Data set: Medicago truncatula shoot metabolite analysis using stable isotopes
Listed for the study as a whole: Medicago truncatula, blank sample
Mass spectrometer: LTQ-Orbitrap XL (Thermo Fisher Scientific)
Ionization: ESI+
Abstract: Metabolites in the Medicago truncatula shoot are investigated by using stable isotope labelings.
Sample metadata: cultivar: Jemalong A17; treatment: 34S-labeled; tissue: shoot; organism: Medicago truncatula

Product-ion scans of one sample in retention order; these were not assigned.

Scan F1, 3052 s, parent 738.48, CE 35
Large (20-100%): [597.54	596.76	695.66	720.53	719.50	625.46	459.41]
Small (0-20%): [721.63	595.76	677.69	664.49	595.01	663.73	520.39	575.63	695.04	481.53	433.23	521.57	626.67	647.48	639.58	692.66	702.59	545.55	505.34	675.62	657.35	679.37	475.54	434.54	297.19	393.33	409.36	519.14	523.30]

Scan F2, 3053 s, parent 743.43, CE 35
Large (20-100%): [519.43	465.30	520.52]
Small (0-20%): [466.32]

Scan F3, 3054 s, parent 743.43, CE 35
Large (20-100%): [519.40	465.31]

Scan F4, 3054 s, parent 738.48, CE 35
Large (20-100%): [597.59	719.56	695.38	720.56	596.48	459.25]
Small (0-20%): [595.32	594.60	664.50	717.41	460.29	481.17	640.64	494.35	721.50	592.43	691.29	272.40	677.41	625.50	489.62	412.35	679.64	621.66	457.43	639.74	436.52	520.91	642.38	420.99	569.34	626.63	402.35	589.13	547.11	575.41]

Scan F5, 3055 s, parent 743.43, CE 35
Large (20-100%): [519.35	465.36	520.40]
Small (0-20%): [466.33]

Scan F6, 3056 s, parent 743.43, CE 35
Large (20-100%): [519.37	465.30]

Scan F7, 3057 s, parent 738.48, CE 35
Large (20-100%): [597.55	695.35	596.63	719.87]
Small (0-20%): [481.47	720.65	595.55	621.79	693.21	721.38	663.26	702.43	664.33	622.62	337.53	457.61	598.39	471.41	383.31	691.63	433.65	638.75	498.62	530.61	640.79	711.03	459.36	589.18	425.55	479.51	578.39	665.33	291.33	403.62	637.48	476.35]

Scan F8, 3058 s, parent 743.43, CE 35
Large (20-100%): [465.31	519.36]

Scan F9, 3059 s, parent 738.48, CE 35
Large (20-100%): [597.56	720.46	596.80	695.57	719.41	663.43	625.62]
Small (0-20%): [482.28	481.52	460.64	459.49	559.30	664.31	595.61	693.75	453.31	351.32	703.52	457.22	519.72	621.65	594.71	425.37	566.48	620.54	650.95	564.22	524.37	657.53	535.70	366.40	608.46	335.21	679.46	701.99	632.60]

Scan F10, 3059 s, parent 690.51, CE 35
Large (20-100%): [673.06	575.54	671.69]
Small (0-20%): [645.58	654.62	672.44	574.90	549.52	653.67	630.76	629.64]

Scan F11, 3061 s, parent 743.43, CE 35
Large (20-100%): [465.32	519.41]

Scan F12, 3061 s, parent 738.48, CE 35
Large (20-100%): [597.59	596.59	719.52	595.49	695.57	720.51	481.38]
Small (0-20%): [721.42	663.29	678.74	639.51	425.46	625.60	675.06	701.45	426.40	509.46	621.35	482.39	566.45	626.50	433.34	580.77	377.64	650.18	459.45	423.60	703.10	503.03	607.54	338.55	681.60	269.16	633.85	691.50	573.37]

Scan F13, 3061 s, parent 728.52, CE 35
Large (20-100%): [587.51	599.61	710.74	711.54	709.56]
Small (0-20%): [598.99	335.30	630.51	669.64	629.69	682.68	615.65	667.33	616.56	531.41	323.48	276.30	449.35	253.14]

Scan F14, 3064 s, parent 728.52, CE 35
Large (20-100%): [711.36	710.62	587.50	599.57	335.35]
Small (0-20%): [598.89	709.42	449.39	630.64	668.61	586.75	471.15	490.37	531.21	669.99	629.60	459.48	323.27	625.69	683.57	641.13	516.67	573.60	321.33	581.31	666.55	692.71	500.39	452.52]

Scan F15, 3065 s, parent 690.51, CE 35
Large (20-100%): [672.98	575.61	671.76]
Small (0-20%): [645.71	654.77	405.48	653.65	631.69	413.15	549.68	644.50	433.34	575.00	630.89	632.67]

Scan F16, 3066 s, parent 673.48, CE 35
Large (20-100%): [655.51	575.61	654.73	615.46	627.39	638.40]
Small (0-20%): [637.50	613.54	599.43	611.69	501.52	585.57	656.59	355.20	521.23	629.48	522.05	435.54	569.48	389.43	347.15	297.23	483.33	580.43	299.55	333.07	335.44	311.02	429.17	587.11	467.39	469.27	313.97	395.18	539.39	350.93]

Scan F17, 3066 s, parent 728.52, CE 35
Large (20-100%): [599.55	711.31	587.54	709.61	710.44]
Small (0-20%): [630.77	586.89	335.27	489.19	573.36	629.61	471.43	639.24	449.40	336.35	683.14	699.78	357.36	665.74	585.65	327.41	450.51	675.35	455.01	408.33	563.49	404.35	387.47	692.72	309.31	667.73	583.69	447.68	668.74	684.02	490.19]

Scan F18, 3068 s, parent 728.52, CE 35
Large (20-100%): [711.14	587.57	599.62	709.82]
Small (0-20%): [586.85	629.64	630.80	489.14	683.36	335.26	531.41	669.59	708.84	615.72	471.30	585.68	682.53	499.39]

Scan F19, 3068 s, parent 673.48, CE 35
Large (20-100%): [655.58	575.46	654.74]
Small (0-20%): [656.44	627.55	573.54	521.10	614.70	515.48	333.39	527.33	611.55	613.57	221.33	369.29	501.51	463.31	297.09	427.34	615.68	405.76	393.29	353.23	641.44	585.62	483.10	502.80	391.08	375.26	529.61	461.23	252.93	420.95	628.52	505.53	389.36]

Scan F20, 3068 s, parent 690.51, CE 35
Large (20-100%): [672.92	575.50	671.77]
Small (0-20%): [655.03	645.45	653.60	673.74	670.69	629.77	519.48	549.60	615.53	571.43	501.61	646.41]

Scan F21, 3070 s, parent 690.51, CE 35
Large (20-100%): [672.99	575.57	671.79]
Small (0-20%): [655.34	645.56	653.62	654.60	432.26	629.71	646.56]

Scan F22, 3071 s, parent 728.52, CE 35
Large (20-100%): [587.49	599.62	711.34	710.66	709.46]
Small (0-20%): [598.85	683.36	449.55	629.56	335.17	630.69	450.55	489.23	471.38	425.53	665.64	696.59	323.41	627.45	693.33	336.46	623.46	517.46	644.48	586.00	648.64	472.46	531.72	675.02	667.65	333.37	443.46	321.06	506.07	677.78	611.68]

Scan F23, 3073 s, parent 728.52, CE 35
Large (20-100%): [587.50	710.48	599.65	711.41	599.01	709.38]
Small (0-20%): [630.74	629.75	471.26	683.48	682.47	669.78	489.83	335.31	691.66	670.73	585.94	573.53	449.42	336.33	616.67	693.50	459.53	666.42	559.73	409.32	615.58	648.56	469.36	399.21	452.94	433.57	668.46	685.58	438.53]

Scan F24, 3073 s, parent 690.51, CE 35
Large (20-100%): [575.53	672.67	673.35	671.68	655.00]
Small (0-20%): [549.48	601.68	413.21	645.77	632.72	519.11	631.72	658.58	433.12	572.51]

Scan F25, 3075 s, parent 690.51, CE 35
Large (20-100%): [673.02	575.64	671.67]
Small (0-20%): [645.68	631.37	655.05	653.47	630.55	629.77	643.54	654.43	549.86	574.99	601.69]

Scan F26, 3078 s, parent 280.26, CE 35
Large (20-100%): [264.19	246.29]
Small (0-20%): [245.68]

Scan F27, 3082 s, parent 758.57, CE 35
Large (20-100%): [519.33	739.56	616.51	520.42	479.43	740.78]
Small (0-20%): [600.65	615.49	501.93	697.80	659.62	480.47	722.79	502.66	617.48	614.60	671.14	478.34	699.13	599.53	305.28	476.68	496.51	529.70	645.49	415.40	695.57	279.30	420.80	281.28	653.68	527.32	713.45	693.85	466.86	696.77]

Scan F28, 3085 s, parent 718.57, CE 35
Large (20-100%): [556.61	555.98]
Small (0-20%): [576.56	461.34	699.63	538.80	700.57	554.69	538.17	657.39	577.56	462.45]

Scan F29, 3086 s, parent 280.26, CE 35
Large (20-100%): [264.17	246.24]

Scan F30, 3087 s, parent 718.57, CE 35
Large (20-100%): [556.49	555.66]
Small (0-20%): [576.59	461.36	699.55	554.67	538.65	700.53	521.42	577.75]

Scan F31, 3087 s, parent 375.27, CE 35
Large (20-100%): [187.14	347.41	357.34	253.21	145.14	223.17	157.18	159.10	265.28	121.19	171.23	283.28	235.19	279.22	319.30	173.21	239.28	209.23	211.30	185.16	119.02	221.27	169.19	225.26	175.04	199.24	197.27	133.10]
Small (0-20%): [201.15	161.14	183.21	195.16	241.31	266.20	291.27	227.14]

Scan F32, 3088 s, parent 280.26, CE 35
Large (20-100%): [264.25	246.25]
Small (0-20%): [263.40]

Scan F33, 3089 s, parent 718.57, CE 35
Large (20-100%): [556.46	555.66]
Small (0-20%): [576.56	461.34	521.54	700.58	554.45	577.54	699.64	538.73	462.51]

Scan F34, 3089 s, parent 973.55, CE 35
Large (20-100%): [681.43	695.43]
Small (0-20%): [811.51	682.50	519.37	533.38]

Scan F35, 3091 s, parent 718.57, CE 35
Large (20-100%): [556.50]
Small (0-20%): [555.70	521.48	576.55	700.60	554.59	461.28	538.73	699.62]

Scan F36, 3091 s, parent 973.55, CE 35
Large (20-100%): [681.42	695.41]
Small (0-20%): [811.56	519.41	533.46	682.50	696.55]

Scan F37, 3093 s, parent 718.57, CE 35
Large (20-100%): [556.45	555.70]
Small (0-20%): [521.48	576.53	538.44	461.36	699.74	554.48	700.72	577.58]

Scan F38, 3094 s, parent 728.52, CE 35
Large (20-100%): [599.61	710.67	587.55	711.39	709.60]
Small (0-20%): [681.78	449.40	629.24	323.51	683.65	629.86	427.53	417.09	630.80	707.62	437.34	453.99	667.39	647.04	580.57	471.70	692.52	669.52	670.55	317.14	397.32	287.28	643.29	611.92	648.22	665.62	616.60	615.67	451.24	407.39	668.08]

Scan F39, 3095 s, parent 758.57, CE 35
Large (20-100%): [739.85	519.36	741.25	615.64	479.39	599.48	600.43	496.30	722.40	520.40	723.28	699.54	697.41	570.41	657.62	616.54	663.83	695.55]
Small (0-20%): [478.48	543.58	705.40	385.32	515.46	698.40	618.00	730.64	536.61	659.71	613.43	738.54	614.61	669.69	503.34	693.31	712.34	685.50]

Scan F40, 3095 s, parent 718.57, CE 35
Large (20-100%): [556.50	555.58]
Small (0-20%): [521.54	576.52	461.29	699.76	538.69	554.47	700.75]
